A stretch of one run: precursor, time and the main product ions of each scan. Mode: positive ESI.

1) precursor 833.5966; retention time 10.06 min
mass	I(rel)
117.091	100.00
563.381	73.44
175.134	73.19
505.339	71.53
621.420	69.78
447.299	67.19
389.254	66.06
157.124	55.96
679.464	55.91
233.176	55.71
115.076	48.10
737.505	46.92
186.125	42.24
795.547	37.33
157.104	37.04
99.081	29.03
830.064	28.86
313.202	25.29

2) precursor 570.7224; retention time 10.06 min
mass	I(rel)
570.722	100.00
174.073	9.60
447.296	5.30
249.063	5.17
203.092	5.10
505.340	4.34
563.383	4.31
568.504	4.24
389.252	4.19
247.046	3.94
155.078	2.94
175.071	2.94
232.112	2.81
261.135	2.81
307.105	2.56
209.029	2.54
365.150	2.48
204.092	2.45

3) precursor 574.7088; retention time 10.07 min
mass	I(rel)
571.390	100.00
571.727	45.39
174.071	31.86
571.058	30.00
249.062	23.66
447.295	22.39
209.034	21.30
337.109	20.95
423.193	19.91
232.116	19.49
481.229	19.43
563.381	18.71
251.060	18.23
307.102	16.48
365.144	16.48
572.057	14.37
203.096	14.25
389.250	13.76

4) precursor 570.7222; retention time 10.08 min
mass	I(rel)
570.722	100.00
249.064	8.43
232.115	6.79
175.070	6.06
174.072	6.02
389.254	5.24
563.380	5.08
447.297	4.77
209.034	4.74
505.342	4.48
203.090	3.69
307.107	3.49
365.147	3.40
569.054	3.09
564.385	2.98
261.136	2.85
568.491	2.83
409.268	2.72

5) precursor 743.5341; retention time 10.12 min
mass	I(rel)
621.427	100.00
438.292	98.49
409.271	90.97
117.092	88.77
737.503	86.72
447.296	85.35
505.340	79.88
467.311	79.54
175.132	71.04
679.465	70.85
496.333	67.82
525.354	65.09
563.381	59.81
389.251	58.79
380.248	54.49
554.375	47.53
157.105	45.83
554.874	43.26

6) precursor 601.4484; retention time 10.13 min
mass	I(rel)
411.365	100.00
317.175	92.04
412.369	30.08
601.449	27.17
318.178	18.14
413.373	5.02

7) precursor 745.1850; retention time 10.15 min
mass	I(rel)
745.185	100.00
467.312	11.54
737.510	10.75
447.295	10.39
438.292	10.00
409.268	9.37
117.091	9.15
525.355	8.36
389.253	8.15
621.424	7.57
679.464	6.98
175.134	6.51
496.331	5.85
563.377	5.57
505.336	4.95
554.375	4.63
496.839	4.43
409.772	4.17

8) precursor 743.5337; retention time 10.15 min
mass	I(rel)
467.315	100.00
505.340	88.28
438.292	67.87
117.092	63.28
737.511	62.84
554.381	59.38
447.297	56.49
496.330	56.25
186.125	49.56
621.421	47.53
525.356	45.19
409.267	44.65
679.464	42.97
389.250	40.84
175.133	39.62
563.383	37.28
380.251	36.84
467.815	36.72

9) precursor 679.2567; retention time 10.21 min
mass	I(rel)
365.138	100.00
337.107	58.64
366.141	27.56
338.109	12.66
367.146	4.62

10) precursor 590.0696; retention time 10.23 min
mass	I(rel)
590.070	100.00
174.072	5.27
505.333	4.74
389.256	4.52
203.095	4.16
447.295	3.91
563.380	3.66
249.066	3.43
232.111	3.20
261.135	3.04
423.190	3.01
307.106	2.68
117.091	2.35
467.310	2.20
371.240	2.13
387.245	2.13
175.137	2.03
313.208	2.01

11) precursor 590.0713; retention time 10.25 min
mass	I(rel)
590.069	100.00
389.253	7.01
447.293	5.20
174.072	5.02
232.114	4.92
563.377	4.37
203.095	3.53
505.338	3.42
175.070	3.08
249.063	2.63
117.090	2.58
380.249	2.36
467.311	2.36
365.149	2.18
175.136	2.15
506.338	2.08
261.139	2.03
371.242	1.98

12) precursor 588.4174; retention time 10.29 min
mass	I(rel)
389.252	100.00
174.074	98.14
558.015	85.16
447.294	80.57
563.382	80.42
203.093	75.59
505.337	75.00
117.091	68.26
232.114	66.70
438.293	64.99
333.206	58.01
155.079	52.15
249.065	46.14
371.243	44.58
380.246	40.87
586.057	37.72
175.072	33.72
409.268	32.57

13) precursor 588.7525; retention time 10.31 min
mass	I(rel)
203.094	100.00
174.072	92.38
447.293	79.20
389.256	74.80
232.117	70.02
505.337	63.62
261.137	55.08
249.064	51.71
558.019	50.78
409.272	39.21
563.379	37.74
175.133	37.33
467.314	36.52
247.051	36.01
155.081	35.60
331.210	34.67
525.349	33.86
204.092	33.33

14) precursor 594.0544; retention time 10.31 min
mass	I(rel)
590.738	100.00
591.072	47.17
590.405	37.87
591.406	19.07
174.074	17.26
249.064	10.90
563.379	10.53
505.339	9.63
365.149	9.20
423.191	8.33
247.050	8.18
203.095	8.12
232.116	8.06
447.297	8.06
590.070	7.62
481.233	7.54
209.033	6.51
261.138	6.32

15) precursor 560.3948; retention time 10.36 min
mass	I(rel)
560.394	100.00
133.087	5.28
177.113	4.56
557.420	4.14
337.105	3.14
144.077	2.89
71.088	2.45

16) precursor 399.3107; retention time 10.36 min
mass	I(rel)
399.310	100.00
396.425	73.88
397.426	34.99
144.139	15.31
115.965	11.02
133.975	10.23
397.290	4.14
126.965	3.84

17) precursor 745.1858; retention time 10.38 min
mass	I(rel)
745.185	100.00
467.312	11.63
496.332	10.93
525.353	8.76
117.093	8.44
409.272	8.32
505.339	8.27
621.426	8.11
438.290	7.51
447.294	7.39
737.498	7.38
389.253	6.77
380.248	6.49
467.817	6.35
554.377	5.94
175.134	5.78
563.378	5.72
679.464	5.47

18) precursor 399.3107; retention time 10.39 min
mass	I(rel)
399.311	100.00
396.422	37.82
397.425	20.86
115.963	10.06
144.138	9.98
116.973	6.27
133.978	5.81
247.937	4.29
397.292	3.86

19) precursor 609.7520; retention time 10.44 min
mass	I(rel)
609.751	100.00
389.253	9.13
203.095	8.92
505.337	8.61
174.073	6.78
447.298	6.51
563.373	6.12
249.063	5.57
261.138	4.95
409.270	4.65
117.091	4.55
380.251	4.41
232.115	4.33
365.142	3.36
438.288	3.31
247.049	3.17
331.210	3.03
438.794	3.03

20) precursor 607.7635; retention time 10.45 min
mass	I(rel)
389.253	100.00
174.073	97.66
447.291	86.52
505.335	81.35
563.377	63.62
232.113	59.72
155.081	58.45
380.251	55.66
203.092	51.27
249.063	46.24
467.313	43.58
445.276	42.63
117.091	37.30
99.082	35.89
496.330	32.59
115.076	32.13
365.151	32.13
261.137	31.67

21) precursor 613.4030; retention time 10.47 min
mass	I(rel)
610.088	100.00
610.421	72.17
609.751	51.51
174.072	29.32
249.063	26.07
232.115	25.44
203.094	24.66
505.336	19.52
209.033	18.79
365.148	18.62
563.378	18.42
610.753	18.29
307.108	17.21
423.190	16.33
447.293	16.27
261.137	16.17
251.062	14.93
247.048	14.05

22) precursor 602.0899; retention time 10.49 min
mass	I(rel)
447.295	100.00
389.253	85.40
505.337	68.51
438.290	62.45
409.271	52.29
563.380	50.49
117.092	45.36
313.200	44.26
467.313	43.46
380.249	40.26
175.135	39.79
233.177	34.20
351.229	33.06
409.772	31.37
319.190	30.00
331.210	29.54
496.334	29.54
467.813	27.42

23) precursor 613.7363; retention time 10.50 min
mass	I(rel)
610.423	100.00
610.085	48.51
174.073	39.99
203.095	33.96
249.061	30.00
563.377	29.52
232.113	26.64
247.049	25.27
307.103	24.96
209.032	24.80
610.754	24.04
505.337	23.56
423.192	22.08
481.229	21.24
447.295	20.08
365.147	19.08
261.135	17.64
389.254	17.32

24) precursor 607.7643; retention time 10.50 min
mass	I(rel)
447.298	100.00
174.074	96.34
203.094	95.07
389.254	75.98
232.117	74.07
409.268	73.73
563.379	67.97
117.092	63.67
155.080	60.01
505.343	58.40
467.311	56.40
380.248	44.70
249.064	44.48
438.292	35.38
313.203	35.25
409.775	32.91
157.106	29.79
186.124	28.52

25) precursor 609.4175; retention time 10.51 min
mass	I(rel)
609.418	100.00
203.094	7.26
447.294	6.90
389.253	6.79
174.073	6.31
563.377	5.87
505.337	5.66
232.114	5.20
117.091	4.61
438.293	4.13
249.064	3.94
261.138	3.30
331.212	3.05
409.268	2.94
365.151	2.83
155.080	2.75
247.047	2.61
175.072	2.44

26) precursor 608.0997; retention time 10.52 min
mass	I(rel)
447.297	100.00
389.251	98.97
174.074	83.98
563.381	76.37
232.116	72.41
505.335	57.47
380.252	49.76
117.092	45.12
155.081	44.60
203.094	44.02
409.269	42.75
438.291	40.06
467.313	38.21
496.334	36.87
313.201	33.42
261.141	28.78
467.813	28.61
175.135	27.61

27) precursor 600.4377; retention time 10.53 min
mass	I(rel)
447.294	100.00
389.251	54.93
505.337	52.00
409.271	49.93
117.092	46.34
438.291	46.09
563.380	42.68
467.309	41.11
380.248	34.74
496.333	33.79
175.133	32.54
313.199	30.52
157.105	29.20
409.772	28.93
186.126	23.01
448.299	21.94
351.231	21.69
319.190	19.86

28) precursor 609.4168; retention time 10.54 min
mass	I(rel)
609.417	100.00
447.294	8.22
505.337	7.48
563.379	5.82
174.073	5.57
389.256	4.90
232.117	4.26
117.092	3.58
249.065	3.53
175.134	3.46
409.272	2.73
371.246	2.72
409.771	2.62
380.249	2.55
438.292	2.55
203.095	2.50
467.309	2.44
175.071	2.39

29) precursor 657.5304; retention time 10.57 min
mass	I(rel)
657.532	100.00
657.349	1.59

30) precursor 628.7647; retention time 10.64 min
mass	I(rel)
628.765	100.00
447.294	9.02
563.378	8.58
621.424	8.17
505.338	7.47
409.267	5.75
438.292	5.12
389.254	4.92
331.214	4.15
175.135	4.10
117.092	3.86
313.200	3.34
445.276	3.30
438.790	3.26
467.312	3.23
351.227	3.21
157.124	2.97
371.244	2.94

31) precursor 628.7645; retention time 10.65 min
mass	I(rel)
628.763	100.00
447.295	7.44
389.251	6.55
621.422	6.26
505.339	6.09
563.378	5.25
409.267	4.22
496.334	4.21
117.091	3.79
317.172	3.72
438.289	3.45
331.209	3.27
525.357	3.18
503.320	3.04
467.313	2.96
175.134	2.92
203.092	2.63
448.298	2.53

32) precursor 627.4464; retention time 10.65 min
mass	I(rel)
624.036	100.00
621.422	16.64
389.252	16.58
505.339	15.88
625.036	14.67
563.377	14.42
447.296	13.87
117.092	13.34
175.134	11.54
409.266	10.44
438.292	9.36
317.173	9.22
467.312	7.74
438.793	7.44
380.247	6.79
232.114	6.70
371.243	6.57
174.074	6.47

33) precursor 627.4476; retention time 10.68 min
mass	I(rel)
624.037	100.00
447.294	35.18
621.420	33.23
389.252	30.66
563.377	26.39
505.338	25.98
317.173	24.27
175.134	19.46
380.249	19.24
496.334	17.97
117.092	17.87
438.292	17.57
467.311	17.47
625.039	14.97
409.271	14.92
525.360	13.82
203.095	13.72
313.200	13.65

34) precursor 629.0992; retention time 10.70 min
mass	I(rel)
629.099	100.00
447.296	9.28
505.338	7.37
563.379	7.17
621.419	7.10
389.252	6.14
438.291	4.90
117.091	4.37
409.268	4.34
467.313	3.96
232.116	3.49
380.249	3.41
175.134	3.35
186.124	3.03
317.174	2.95
496.332	2.74
203.094	2.68
174.073	2.57

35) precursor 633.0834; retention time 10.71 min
mass	I(rel)
629.766	100.00
629.433	87.16
630.100	50.20
174.072	16.72
629.102	16.20
621.421	15.42
247.049	15.14
630.435	14.14
249.063	13.83
539.276	13.62
563.381	13.22
203.094	12.84
365.148	12.37
505.336	11.44
481.232	11.33
307.104	11.25
423.189	11.23
209.031	10.78

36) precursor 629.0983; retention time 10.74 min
mass	I(rel)
629.098	100.00
505.337	8.00
447.297	7.93
563.379	7.81
621.419	7.62
389.253	6.81
438.291	5.08
467.312	4.76
117.092	4.70
409.270	4.70
175.133	3.41
313.201	3.36
380.249	3.23
496.337	3.03
622.424	3.01
174.072	2.66
249.066	2.54
331.210	2.34

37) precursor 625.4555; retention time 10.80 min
mass	I(rel)
622.032	100.00
623.035	23.74
540.008	11.22
477.991	4.61
558.019	4.13

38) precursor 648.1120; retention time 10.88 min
mass	I(rel)
648.111	100.00
337.106	23.85
447.296	9.26
563.380	8.07
621.419	7.81
389.251	6.47
409.268	6.27
505.333	5.37
117.092	5.36
438.295	5.08
380.247	4.67
496.334	4.31
175.135	4.24
467.811	3.63
331.211	3.48
313.197	3.33
438.792	3.16
351.230	3.13

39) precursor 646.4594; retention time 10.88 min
mass	I(rel)
505.339	100.00
621.422	99.37
389.253	92.77
447.296	92.24
337.105	85.45
563.377	85.25
409.269	73.73
438.290	68.65
117.092	54.59
380.249	54.59
186.125	53.37
175.134	52.98
496.331	43.80
467.307	42.85
331.212	40.89
380.750	40.89
525.354	38.43
157.105	37.89

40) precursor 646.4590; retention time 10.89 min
mass	I(rel)
447.293	100.00
389.251	95.51
505.337	91.75
117.091	82.08
621.421	82.08
337.106	70.80
563.378	66.46
467.312	65.77
438.293	57.13
409.270	52.54
380.247	46.53
175.132	44.90
467.814	41.63
115.076	41.48
496.335	36.89
186.125	33.86
351.226	33.47
331.213	31.91

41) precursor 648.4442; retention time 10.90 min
mass	I(rel)
648.447	100.00
337.105	18.34
447.296	8.86
389.253	8.51
505.335	8.20
621.423	8.11
409.269	7.78
563.379	6.71
438.295	6.27
117.091	4.73
467.311	4.65
380.247	4.18
438.797	3.85
525.356	3.77
496.332	3.72
175.135	3.38
622.425	3.29
313.198	3.18

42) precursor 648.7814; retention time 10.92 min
mass	I(rel)
648.780	100.00
337.105	18.08
447.296	15.96
505.337	12.92
621.422	12.78
409.270	12.26
467.312	11.50
389.252	11.20
563.377	10.12
496.333	9.24
438.290	8.68
380.249	8.38
117.092	6.04
438.792	5.27
331.210	5.02
525.356	4.71
313.202	4.61
175.132	4.60

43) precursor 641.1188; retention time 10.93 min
mass	I(rel)
447.296	100.00
505.336	78.37
389.251	75.39
117.091	65.53
438.292	62.40
621.418	57.13
175.134	56.74
467.316	52.98
563.382	52.98
380.248	39.72
313.199	37.89
409.271	37.43
438.789	37.43
115.076	33.91
496.330	33.84
186.127	33.42
157.124	30.96
233.175	27.78

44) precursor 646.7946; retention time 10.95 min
mass	I(rel)
447.296	100.00
505.337	86.67
621.422	79.54
563.379	77.20
389.252	68.02
438.290	56.30
467.312	56.20
117.092	54.49
409.270	53.81
175.134	45.53
496.335	43.38
313.201	35.62
438.791	35.28
337.107	34.55
186.126	33.96
380.247	31.91
409.771	31.45
331.211	31.10

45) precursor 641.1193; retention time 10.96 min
mass	I(rel)
447.295	100.00
438.291	77.25
389.253	76.46
505.337	72.41
117.091	66.50
467.311	62.99
409.270	60.94
621.420	55.37
496.335	53.32
175.133	50.10
563.381	49.46
380.248	42.92
313.200	41.82
233.176	34.08
351.228	32.50
438.795	31.86
496.833	29.81
429.287	29.13

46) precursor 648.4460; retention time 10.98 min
mass	I(rel)
648.446	100.00
389.251	7.76
447.294	7.76
505.336	7.14
621.421	6.79
467.310	6.17
563.379	6.08
409.270	5.81
117.091	5.47
438.290	5.41
337.106	4.93
496.334	4.29
380.248	4.02
313.200	3.48
175.133	3.29
186.126	3.05
622.424	2.81
448.297	2.67

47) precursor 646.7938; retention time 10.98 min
mass	I(rel)
447.296	100.00
505.337	94.92
621.419	90.48
563.380	90.04
389.251	76.37
409.268	69.68
117.091	66.55
438.289	62.11
380.248	59.03
467.310	54.10
496.333	43.82
175.134	40.60
313.200	38.53
186.125	38.11
438.792	33.25
351.228	32.69
371.242	32.47
622.421	32.25

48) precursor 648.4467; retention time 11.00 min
mass	I(rel)
648.446	100.00
447.295	8.39
505.336	7.89
621.421	7.67
389.253	7.18
563.377	7.03
409.269	5.62
467.310	5.59
438.291	5.45
380.248	4.81
337.105	4.59
117.091	4.52
496.331	3.90
175.134	3.54
351.226	3.26
331.210	3.20
525.355	3.18
371.242	3.00

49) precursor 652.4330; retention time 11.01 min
mass	I(rel)
649.115	100.00
648.779	89.01
649.449	48.00
337.106	47.73
249.064	15.99
648.449	15.12
174.073	14.90
203.095	13.67
621.422	13.64
649.784	12.67
365.147	11.06
563.383	10.98
338.111	10.16
232.116	10.15
423.194	9.61
247.049	8.94
307.103	8.49
261.135	8.13

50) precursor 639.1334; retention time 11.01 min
mass	I(rel)
447.296	100.00
389.254	82.62
438.287	62.30
467.310	60.30
117.092	52.15
409.268	49.44
505.339	46.97
175.134	46.73
380.246	45.31
496.335	41.24
563.379	38.89
621.420	36.28
313.199	35.25
409.770	33.47
371.243	29.91
351.227	29.39
438.794	28.66
186.124	27.15

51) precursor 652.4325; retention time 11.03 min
mass	I(rel)
649.113	100.00
648.781	91.16
337.106	51.61
649.448	48.14
249.062	15.89
174.073	14.77
621.421	11.75
649.780	11.71
232.116	10.96
447.297	10.87
307.108	10.82
648.449	10.48
203.095	10.35
247.048	9.99
423.191	9.89
563.375	9.27
481.232	8.83
597.311	8.42

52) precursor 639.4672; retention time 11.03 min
mass	I(rel)
447.296	100.00
117.091	96.39
438.291	83.94
505.338	81.74
389.253	75.49
409.272	69.48
313.200	60.35
467.311	58.98
175.133	58.40
380.249	55.18
621.419	47.61
525.354	46.66
563.382	42.99
186.125	38.82
157.105	34.33
233.176	32.71
467.814	28.47
157.121	28.00

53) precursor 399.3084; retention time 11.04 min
mass	I(rel)
399.313	100.00
115.965	14.94
396.422	8.45
116.973	8.20
149.985	5.08
133.974	4.47
147.117	3.82
397.310	3.78
311.948	3.37
373.955	3.09

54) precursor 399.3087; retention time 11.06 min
mass	I(rel)
399.311	100.00
116.973	10.27
117.959	7.71
396.423	7.07
397.295	6.26
115.964	4.82
133.975	3.79

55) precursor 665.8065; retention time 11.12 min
mass	I(rel)
175.134	100.00
447.296	91.65
505.333	87.94
117.091	87.16
563.377	76.42
621.424	75.29
389.252	71.00
380.245	70.80
438.288	64.11
409.270	63.18
115.076	58.01
467.318	57.42
467.813	54.64
351.225	51.86
663.472	46.85
186.126	43.51
233.175	41.63
503.322	40.53

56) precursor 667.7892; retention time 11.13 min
mass	I(rel)
667.794	100.00
621.418	9.81
467.309	8.84
447.295	8.74
505.338	7.47
409.268	7.45
389.252	6.81
438.292	6.20
563.380	6.11
380.250	5.05
175.133	5.02
117.093	4.68
409.772	4.55
561.365	4.41
351.224	4.09
496.330	3.98
186.126	3.93
313.198	3.39

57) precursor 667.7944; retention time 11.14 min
mass	I(rel)
667.792	100.00
447.299	10.40
438.291	8.86
389.250	8.62
621.422	8.13
505.335	7.98
563.375	6.96
467.309	6.89
496.331	6.68
117.092	5.48
438.797	5.48
115.076	5.07
467.812	5.01
175.134	4.96
409.274	4.95
525.351	4.30
380.247	4.24
351.225	3.54

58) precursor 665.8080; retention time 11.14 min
mass	I(rel)
447.295	100.00
621.419	94.78
505.337	78.71
563.379	74.56
117.091	72.17
438.288	71.00
409.267	69.78
496.332	67.72
389.253	67.48
380.250	58.69
175.134	58.35
467.311	54.44
525.355	45.34
115.076	43.92
503.319	41.41
186.125	37.60
233.174	36.74
157.124	35.99

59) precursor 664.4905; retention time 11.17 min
mass	I(rel)
447.294	100.00
389.250	93.16
438.292	81.30
505.338	79.44
621.420	79.35
563.379	72.61
409.269	63.92
467.311	60.64
117.091	59.77
380.249	53.32
496.334	46.97
186.125	40.14
351.227	38.96
175.133	36.91
233.177	34.74
438.795	33.25
313.199	31.81
467.808	27.95

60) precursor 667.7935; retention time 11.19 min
mass	I(rel)
667.793	100.00
447.294	8.83
505.338	8.54
621.422	7.96
389.253	7.61
409.270	7.33
563.377	6.85
467.312	6.48
438.292	5.99
380.249	5.63
117.092	5.62
496.330	4.99
467.816	3.72
371.243	3.44
313.200	3.38
622.425	3.32
409.770	3.01
351.226	3.00

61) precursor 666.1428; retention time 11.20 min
mass	I(rel)
447.294	100.00
505.337	80.37
563.379	78.08
621.419	72.61
438.292	64.84
389.254	62.21
467.311	58.50
409.269	57.57
117.092	56.64
496.336	45.07
175.135	42.14
380.247	41.75
186.125	33.50
438.792	30.93
313.200	30.57
525.353	27.44
564.383	26.27
233.176	26.03

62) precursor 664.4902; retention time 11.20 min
mass	I(rel)
447.294	100.00
505.336	84.47
621.421	79.30
389.252	78.81
563.377	72.75
117.091	70.17
467.310	59.67
438.291	58.50
409.269	57.76
380.247	51.90
175.134	45.00
496.333	43.92
438.790	41.33
186.125	40.16
313.200	36.30
233.176	33.79
525.352	33.42
409.769	32.62

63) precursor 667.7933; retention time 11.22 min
mass	I(rel)
667.794	100.00
447.293	9.12
563.379	8.01
505.336	7.00
467.312	6.92
389.253	6.69
621.421	6.68
409.269	6.15
438.289	5.74
380.247	4.90
117.091	4.68
525.352	4.47
496.332	4.43
438.790	3.62
175.135	3.41
371.241	3.37
313.200	3.36
351.226	3.14

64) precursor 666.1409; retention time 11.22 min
mass	I(rel)
447.294	100.00
389.252	86.96
505.337	86.18
563.379	81.35
621.421	80.71
438.290	67.92
117.091	66.41
409.268	65.72
467.310	65.28
380.249	62.26
496.334	48.61
175.133	43.02
438.793	42.11
467.813	38.43
186.125	37.62
233.176	37.08
351.227	35.45
496.834	34.59

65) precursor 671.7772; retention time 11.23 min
mass	I(rel)
668.127	100.00
668.464	73.24
668.795	42.14
669.134	12.51
667.794	12.15
174.073	7.46
232.114	6.95
249.061	5.44
209.033	4.49
563.375	4.03

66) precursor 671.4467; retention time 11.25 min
mass	I(rel)
668.127	100.00
667.793	83.15
668.461	63.53
668.797	21.90
667.461	6.24
669.130	5.72

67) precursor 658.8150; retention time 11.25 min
mass	I(rel)
117.091	100.00
447.295	93.99
409.269	87.55
438.291	80.71
467.309	78.61
505.336	73.83
389.251	67.53
175.133	62.70
380.248	60.84
496.330	55.96
351.226	49.34
525.349	48.44
621.419	46.34
186.126	39.65
563.375	35.01
233.176	34.89
99.082	33.64
409.771	33.25

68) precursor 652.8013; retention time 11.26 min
mass	I(rel)
337.107	100.00
108.087	38.38
117.092	30.15
175.134	23.44
505.341	19.29
338.109	17.66
99.082	16.97
233.177	15.62
157.124	14.76
447.299	14.38
87.045	12.45
621.418	11.86
137.109	11.30
166.128	8.40
563.379	7.54
389.250	7.23
186.125	6.67
291.220	6.26

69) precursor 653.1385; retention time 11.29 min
mass	I(rel)
337.105	100.00
108.086	36.47
338.108	28.88
117.092	25.83
175.132	19.41
447.293	17.13
563.379	14.48
505.340	14.23
115.076	12.16
87.045	11.45
137.108	11.11
166.129	11.08
157.121	10.28
621.421	9.20
389.249	8.63
99.081	7.76
313.201	7.49
371.241	6.65

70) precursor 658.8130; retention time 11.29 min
mass	I(rel)
438.290	100.00
447.294	93.80
389.252	83.74
409.269	83.15
467.310	71.88
496.333	69.82
117.092	67.77
505.336	61.57
380.248	57.96
563.381	56.15
525.354	47.61
175.133	41.16
621.418	39.92
496.834	37.82
467.814	36.08
351.228	33.42
313.201	32.79
438.792	30.57

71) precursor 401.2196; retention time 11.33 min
mass	I(rel)
399.311	100.00
352.679	47.63
353.180	27.00
248.073	16.58
353.680	15.92
117.959	14.65
264.102	14.16
324.651	13.45
115.965	13.06
191.142	12.79
354.184	11.74
133.974	11.47
118.966	9.39
271.110	9.22
345.663	9.17
149.985	8.78
354.675	8.78
266.100	8.67

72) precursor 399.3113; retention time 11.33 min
mass	I(rel)
399.309	100.00
352.679	36.62
353.184	20.13
248.074	15.82
115.964	13.23
353.682	11.60
344.664	8.87
264.102	8.06
147.119	7.67
324.651	7.67
191.143	7.53
354.176	7.14
116.970	5.99
133.977	5.75
271.110	4.75
397.296	4.55
119.082	4.27
107.089	4.17

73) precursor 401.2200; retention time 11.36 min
mass	I(rel)
399.310	100.00
352.683	40.38
264.103	23.10
353.183	19.30
248.072	18.87
353.681	18.51
147.118	16.42
133.975	15.87
115.963	15.75
324.650	10.60
116.971	8.27
354.177	7.97
191.141	7.29
271.110	7.29
117.959	7.23
177.983	5.64
325.151	4.84

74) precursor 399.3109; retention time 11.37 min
mass	I(rel)
399.310	100.00
352.677	16.21
147.118	10.58
397.293	8.45
115.964	7.91
353.681	6.33
248.078	5.98
161.134	5.44
264.102	5.25
353.187	3.90
208.040	3.86
133.975	3.67
324.651	3.63
107.088	3.47
344.665	2.93

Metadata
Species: Homo sapiens
Instrument: maXis
Preparation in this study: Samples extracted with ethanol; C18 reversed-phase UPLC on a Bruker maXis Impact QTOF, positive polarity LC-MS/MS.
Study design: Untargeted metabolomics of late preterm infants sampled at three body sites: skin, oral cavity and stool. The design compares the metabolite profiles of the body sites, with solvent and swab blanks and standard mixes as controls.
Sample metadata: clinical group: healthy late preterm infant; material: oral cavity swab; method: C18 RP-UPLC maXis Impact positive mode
